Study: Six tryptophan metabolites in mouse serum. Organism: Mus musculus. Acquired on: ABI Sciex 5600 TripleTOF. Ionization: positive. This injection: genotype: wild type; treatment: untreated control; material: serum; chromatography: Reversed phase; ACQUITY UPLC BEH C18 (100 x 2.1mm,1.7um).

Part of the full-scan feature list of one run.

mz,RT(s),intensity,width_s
970.699,632,1.7e4,12
970.810,632,1.5e4,10
970.922,632,9.8e3,14
971.033,632,6.4e3,17
970.144,632,5.9e3,12
873.533,632,5.1e3,7
873.633,632,4.7e3,7
873.431,632,4.2e3,14
873.732,632,4.1e3,7
873.331,632,2.7e3,10
972.368,632,2.3e3,17
873.932,632,2.0e3,7
972.256,632,1.9e3,12
873.230,632,1.8e3,12
988.484,632,1.8e3,10
970.033,634,3.8e3,10
956.140,634,3.6e3,12
956.029,634,2.4e3,10
948.246,637,9.1e3,7
948.135,637,5.3e3,7
948.023,637,4.2e3,7
968.367,639,1.1e4,14
973.475,639,2.0e3,17
968.477,642,2.0e4,10
968.812,642,1.5e4,10
968.255,642,7.2e3,10
871.831,642,6.2e3,7
871.731,642,6.1e3,12
971.143,642,5.5e3,10
968.144,642,5.3e3,10
969.146,642,5.2e3,12
871.932,642,5.2e3,14
871.630,642,4.1e3,14
971.256,642,4.0e3,10
971.366,642,3.7e3,10
871.531,642,3.2e3,12
971.475,642,2.2e3,10
872.232,642,2.1e3,12
968.035,642,1.9e3,10
383.168,644,1.8e3,10
158.961,649,2.3e3,105
982.028,658,1.0e4,10
982.363,658,8.9e3,10
981.806,658,5.4e3,7
981.918,658,4.4e3,10
982.696,658,2.2e3,7
984.694,658,2.1e3,14
673.230,684,6.2e3,21
391.284,696,3.4e3,10
397.183,699,2.7e3,12
237.148,701,1.8e3,7
250.178,706,1.0e4,14
228.196,706,7.3e3,12
274.274,725,4.5e4,7
389.218,725,9.8e3,14
371.206,725,1.8e3,10
512.336,729,5.4e3,10
534.317,729,2.4e3,10
290.269,732,4.7e3,7
309.131,737,1.8e4,10
304.176,737,2.4e3,7
353.157,739,4.2e3,12
331.209,739,2.3e3,105
353.193,739,1.9e3,7
425.215,741,3.5e4,7
403.233,741,2.8e4,7
397.183,741,7.5e3,10
420.258,741,6.8e3,14
392.228,741,2.7e3,24
291.157,741,2.4e3,10
441.209,744,4.0e3,21
436.254,744,2.8e3,10
385.223,744,1.9e3,12
237.185,751,1.9e3,10
390.251,753,2.4e3,14
373.219,753,2.1e3,78
352.225,756,2.5e3,10
417.248,760,7.6e3,10
439.231,760,7.5e3,7
367.209,763,2.8e3,10
213.110,763,2.1e3,133
370.295,765,1.1e4,10
394.291,765,3.4e3,12
437.193,767,2.8e4,7
302.305,767,1.1e4,7
241.180,767,1.9e3,12
346.168,770,3.5e3,14
339.215,770,3.2e3,10
241.141,772,3.8e3,7
350.255,775,4.0e3,10
323.147,775,3.1e3,14
379.243,775,1.9e3,17
431.264,777,7.5e3,10
453.245,777,4.6e3,7
331.264,779,2.3e3,24
372.311,782,1.9e4,14
446.328,782,6.2e3,7
211.133,782,2.4e3,10
415.212,786,2.4e5,10
437.194,786,1.4e5,10
432.238,786,5.9e4,10
851.398,786,2.9e4,7
460.270,786,2.4e4,10
453.168,786,1.2e4,10
281.139,786,4.0e3,7
302.305,786,3.0e3,7
273.167,786,1.9e3,105
307.263,789,9.7e3,21
409.220,789,3.1e3,12
279.231,789,2.2e3,10
369.226,789,2.0e3,10
588.368,789,1.8e3,10
445.280,791,1.2e4,7
209.117,791,3.3e3,12
195.101,791,3.2e3,14
492.308,796,5.4e3,12
330.336,796,2.2e3,7
337.104,798,1.4e4,7
124.964,798,1.8e3,97
337.234,801,4.4e3,33
491.308,801,3.0e3,10
513.321,801,2.7e3,7
535.334,801,2.3e3,12
452.313,801,2.2e3,12
788.479,801,2.1e3,10
442.337,801,2.1e3,12
471.774,801,1.8e3,7
493.786,801,1.8e3,10
425.270,801,1.8e3,7
332.331,803,2.5e4,10
400.342,806,1.2e5,7
380.256,806,5.5e4,10
269.211,806,2.0e3,10
490.290,808,2.5e4,10
542.323,810,6.8e5,7
468.308,810,1.3e5,7
500.277,810,1.3e5,10
564.306,810,1.0e5,7
426.358,810,1.0e5,7
476.278,810,1.1e4,14
522.259,810,1.1e4,10
290.640,810,6.8e3,10
299.626,810,5.7e3,10
566.321,813,2.7e4,10
430.888,813,5.3e3,7
588.304,813,4.1e3,10
300.623,813,2.8e3,10
315.178,813,2.1e3,109
518.324,815,2.0e5,10
326.379,815,6.2e4,12
540.306,815,4.1e4,10
382.271,815,3.1e4,10
506.324,815,6.7e3,12
496.338,815,4.5e3,19
530.324,815,4.5e3,12
487.297,815,3.0e3,62
524.370,815,2.7e3,24
566.403,815,2.4e3,14
525.363,815,2.3e3,10
704.514,815,2.3e3,10
287.625,815,2.2e3,7
493.313,815,2.0e3,12
271.152,815,1.9e3,100
546.863,815,1.9e3,12
357.279,817,4.8e3,17
122.096,817,1.8e3,109
279.232,817,1.8e3,12
512.335,820,6.2e4,10
534.317,820,1.6e4,10
452.278,820,1.6e4,17
494.324,822,9.3e5,10
516.306,822,1.5e5,10
522.285,822,7.5e3,7
275.626,822,6.9e3,10
266.639,822,6.3e3,14
688.346,822,4.8e3,10
532.278,822,3.1e3,14
584.293,822,2.6e3,14
521.292,822,2.6e3,31
538.423,825,6.2e3,14
385.273,825,5.9e3,12
496.373,825,5.4e3,17
595.421,825,3.7e3,12
613.406,825,2.3e3,17
558.419,825,2.1e3,10
572.302,827,4.7e3,12
551.320,827,3.8e3,14
498.353,827,3.7e3,10
617.432,827,3.2e3,10
639.447,827,2.8e3,17
548.275,829,3.6e4,12
582.212,829,4.7e3,7
558.298,829,4.4e3,21
568.338,832,4.2e6,10
526.293,832,7.4e5,7
590.322,832,2.2e5,10
312.634,832,1.4e4,7
303.647,832,1.2e4,14
313.634,832,8.4e3,7
672.440,832,8.0e3,12
